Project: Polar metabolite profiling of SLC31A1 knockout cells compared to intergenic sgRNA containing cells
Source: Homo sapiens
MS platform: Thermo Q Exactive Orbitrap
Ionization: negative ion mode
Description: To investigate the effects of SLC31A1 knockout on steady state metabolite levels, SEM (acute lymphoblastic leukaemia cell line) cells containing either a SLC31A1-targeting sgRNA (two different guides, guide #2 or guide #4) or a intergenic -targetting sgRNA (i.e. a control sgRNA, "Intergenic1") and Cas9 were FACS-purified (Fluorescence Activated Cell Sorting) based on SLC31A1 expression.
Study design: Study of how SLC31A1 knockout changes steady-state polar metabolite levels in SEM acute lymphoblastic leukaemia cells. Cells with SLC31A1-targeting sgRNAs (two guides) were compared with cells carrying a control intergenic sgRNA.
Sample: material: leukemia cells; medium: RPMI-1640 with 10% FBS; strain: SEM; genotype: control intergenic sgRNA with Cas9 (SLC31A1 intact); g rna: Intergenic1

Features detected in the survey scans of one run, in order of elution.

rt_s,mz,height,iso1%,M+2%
182,149.045,2.0e5,-,-
182,253.035,2.0e5,-,-
182,255.051,1.9e5,-,-
182,185.009,1.9e5,-,-
183,122.002,1.1e6,-,-
183,205.832,8.1e5,-,-
183,116.934,6.5e5,-,-
183,154.051,5.2e5,-,-
183,582.991,4.9e5,22,-
183,150.056,3.2e5,-,-
183,213.004,2.1e5,-,-
183,267.051,1.7e5,-,-
184,121.029,1.8e6,9,-
184,182.046,1.3e6,9,-
184,313.913,4.5e5,-,-
184,110.025,4.2e5,-,-
184,125.900,3.3e5,-,-
184,312.731,2.3e5,-,-
184,132.929,2.0e5,-,-
184,119.025,2.0e5,-,-
185,196.867,1.9e6,-,-
185,114.936,1.3e6,-,-
185,154.998,8.3e5,-,-
185,179.056,6.9e5,-,-
185,216.830,6.5e5,-,-
185,205.867,6.5e5,-,-
185,283.801,5.7e5,-,-
185,223.798,5.6e5,-,-
185,170.001,5.1e5,-,-
185,225.040,4.3e5,-,-
185,502.741,3.7e5,-,-
185,305.763,2.5e5,-,-
185,510.890,2.4e5,-,-
186,194.869,1.9e6,-,-
186,105.936,8.4e5,-,-
186,203.834,7.7e5,-,-
186,285.799,7.0e5,-,-
186,203.869,6.7e5,-,-
186,296.763,4.9e5,-,-
186,500.743,4.3e5,-,-
186,508.892,4.3e5,-,-
186,221.800,4.3e5,-,-
186,303.766,4.1e5,-,-
186,194.987,3.5e5,-,-
186,198.865,3.3e5,-,-
186,322.050,3.1e5,-,-
186,207.830,3.0e5,-,-
186,489.779,2.2e5,-,-
186,385.696,1.9e5,-,-
186,98.025,1.9e5,-,-
188,166.054,1.4e6,-,-
188,214.833,1.4e6,-,-
188,212.835,1.2e6,-,-
188,199.025,1.1e6,-,-
188,311.915,1.1e6,-,-
188,294.765,7.8e5,-,-
188,189.041,7.0e5,-,-
188,409.813,6.3e5,-,-
188,411.811,6.2e5,-,-
188,400.847,6.2e5,-,-
188,402.846,5.7e5,-,-
188,82.030,5.4e5,-,-
188,292.767,4.9e5,-,-
188,107.934,4.6e5,-,-
188,149.991,4.5e5,-,-
188,225.796,3.7e5,-,-
188,150.998,3.2e5,-,-
188,287.798,2.8e5,-,-
188,223.071,2.3e5,-,-
188,383.698,2.2e5,-,-
188,498.745,2.1e5,-,-
188,126.020,2.0e5,-,-
188,350.045,2.0e5,-,-
188,283.046,2.0e5,-,-
188,491.778,1.9e5,-,-
189,123.902,9.5e5,-,-
189,178.981,5.6e5,-,-
189,267.925,4.6e5,-,-
189,415.007,3.8e5,-,-
189,192.030,2.5e5,-,-
189,301.767,2.0e5,-,-
189,210.077,2.0e5,-,-
189,111.045,1.7e5,-,-
190,353.049,6.6e5,-,-
190,139.040,5.1e5,-,-
190,123.008,4.8e5,-,-
190,178.051,3.7e5,-,-
190,413.809,3.2e5,-,-
190,125.900,3.0e5,-,-
190,269.923,2.6e5,-,-
191,178.999,1.1e6,-,-
191,111.009,5.1e5,-,-
191,222.970,4.5e5,-,-
191,141.019,3.8e5,-,-
191,139.051,3.7e5,-,-
191,127.040,2.8e5,-,-
191,192.998,2.6e5,-,-
191,127.897,2.0e5,-,-
192,259.046,1.3e6,-,-
192,226.036,7.6e5,-,-
192,130.931,4.5e5,-,-
192,123.020,4.4e5,-,-
192,95.025,3.2e5,-,-
192,254.067,2.6e5,-,-
192,171.996,1.7e5,-,-
193,124.994,1.3e6,-,-
193,198.041,1.1e6,-,-
193,133.017,4.7e5,-,-
193,313.057,3.7e5,-,-
195,287.041,9.2e5,12,-
195,148.988,7.6e5,-,-
195,178.929,6.0e5,-,-
195,196.062,3.1e5,-,-
195,359.062,2.4e5,-,-
196,124.040,4.6e5,-,-
196,148.946,4.0e5,-,-
196,139.994,2.8e5,-,-
196,132.987,2.7e5,-,-
196,260.049,2.3e5,-,-
197,152.971,9.1e5,-,-
197,265.046,2.5e5,-,-
197,101.024,2.2e5,-,-
197,222.041,2.0e5,-,-
197,380.056,1.8e5,-,-
198,171.030,6.4e5,-,-
198,151.051,4.4e5,-,-
198,213.041,4.1e5,-,-
198,124.003,3.9e5,-,-
198,202.036,3.8e5,-,-
198,297.062,2.7e5,-,-
198,317.052,2.6e5,-,-
198,196.025,2.6e5,-,-
198,99.009,1.8e5,-,-
199,178.984,1.4e6,-,-
199,490.881,1.2e6,-,-
199,137.024,3.2e5,-,-
199,185.112,2.5e5,-,-
199,165.989,2.2e5,-,-
199,343.067,2.0e5,-,-
200,413.029,4.4e5,-,-
200,149.043,3.8e5,-,-
200,167.035,2.8e5,-,-
200,469.055,2.1e5,-,-
200,96.977,1.8e5,-,-
200,380.010,1.6e5,-,-
201,127.004,1.7e6,-,-
201,149.994,1.0e6,-,-
201,222.970,4.1e5,-,-
201,163.985,3.5e5,-,-
201,143.035,2.2e5,-,-
201,204.981,1.8e5,-,-
203,110.991,1.8e6,-,-
203,148.988,7.7e5,-,-
203,166.999,4.2e5,-,-
203,83.014,3.8e5,-,-
203,161.009,3.4e5,-,-
204,273.061,4.1e5,-,-
204,260.987,1.9e5,-,-
204,245.030,1.6e5,-,-
205,135.056,1.2e6,12,-
205,168.030,9.6e5,-,-
205,183.030,7.7e5,-,-
205,480.891,2.9e5,-,-
205,319.970,2.3e5,-,-
205,704.884,1.8e5,-,-
205,179.017,1.6e5,-,-
206,275.041,2.0e6,10,-
206,133.994,7.5e5,-,-
206,379.007,7.4e5,-,-
206,89.024,6.3e5,-,-
206,918.830,4.4e5,38,42
206,348.981,4.2e5,-,-
206,285.062,1.9e5,-,-
206,446.930,1.6e5,-,-
207,410.960,2.0e6,-,-
207,127.004,2.0e6,-,-
207,365.975,9.5e5,-,-
207,584.908,7.0e5,30,24
207,392.985,6.8e5,-,-
207,135.030,4.8e5,-,-
207,453.028,4.5e5,-,-
207,492.877,3.9e5,-,-
207,96.960,3.3e5,-,-
207,193.017,2.9e5,-,-
207,81.988,1.7e5,-,-
208,243.051,5.4e5,-,-
208,153.992,5.4e5,-,-
208,551.017,3.2e5,-,-
208,195.011,3.1e5,-,-
208,672.910,2.4e5,-,-
208,171.103,1.9e5,-,-
208,129.056,1.8e5,-,-
210,552.935,6.3e5,-,-
210,178.925,3.5e5,-,-
210,165.988,2.8e5,-,-
210,164.035,2.1e5,-,-
211,411.963,2.7e5,-,-
212,123.056,1.5e6,-,-
212,152.971,1.5e6,-,-
212,228.051,6.6e5,-,-
